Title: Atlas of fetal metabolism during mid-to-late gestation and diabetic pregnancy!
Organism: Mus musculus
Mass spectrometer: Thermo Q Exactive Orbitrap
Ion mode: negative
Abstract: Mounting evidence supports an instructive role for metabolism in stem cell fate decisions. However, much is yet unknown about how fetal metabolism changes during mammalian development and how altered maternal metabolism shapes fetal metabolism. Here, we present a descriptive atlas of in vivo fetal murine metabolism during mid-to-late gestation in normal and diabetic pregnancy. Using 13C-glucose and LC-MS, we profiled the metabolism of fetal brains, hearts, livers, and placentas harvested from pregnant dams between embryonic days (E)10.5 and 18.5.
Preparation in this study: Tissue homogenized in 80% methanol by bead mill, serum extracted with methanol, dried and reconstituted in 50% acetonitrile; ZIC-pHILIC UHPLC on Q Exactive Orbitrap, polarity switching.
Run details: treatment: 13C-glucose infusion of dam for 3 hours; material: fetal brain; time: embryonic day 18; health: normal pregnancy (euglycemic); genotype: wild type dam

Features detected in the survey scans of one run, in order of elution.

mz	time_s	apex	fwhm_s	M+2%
75.993	744	1.1e4	55	-
215.091	744	1.0e4	51	-
94.969	744	9.1e3	100	-
210.079	744	8.7e3	93	-
490.123	748	9.1e4	16	-
358.017	748	8.6e4	33	-
488.134	748	8.1e4	23	-
195.032	748	4.7e4	33	-
504.112	748	4.3e4	23	-
723.042	748	2.1e4	27	-
86.023	748	2.1e4	188	-
441.967	748	2.1e4	30	-
629.123	748	1.8e4	23	-
199.132	748	9.8e3	58	-
112.002	748	9.8e3	44	-
319.907	751	1.7e5	17	-
320.086	751	1.6e5	20	-
324.074	751	1.2e5	20	-
196.060	751	1.2e5	20	-
531.147	751	1.1e5	30	-
173.007	751	8.6e4	23	-
320.030	751	7.9e4	23	-
302.064	751	7.7e4	20	-
182.955	751	7.2e4	167	-
665.089	751	6.5e4	20	-
701.059	751	5.8e4	23	-
852.215	751	5.7e4	20	-
129.027	751	4.8e4	16	-
73.680	751	4.6e4	20	-
320.219	751	4.2e4	17	-
302.036	751	4.1e4	23	-
182.898	751	4.0e4	37	-
301.910	751	3.8e4	13	-
302.073	751	3.8e4	20	-
344.047	751	3.7e4	30	-
346.057	751	3.6e4	20	-
213.063	751	2.9e4	17	-
166.021	751	2.3e4	53	-
230.985	751	1.8e4	143	-
191.023	751	1.8e4	17	-
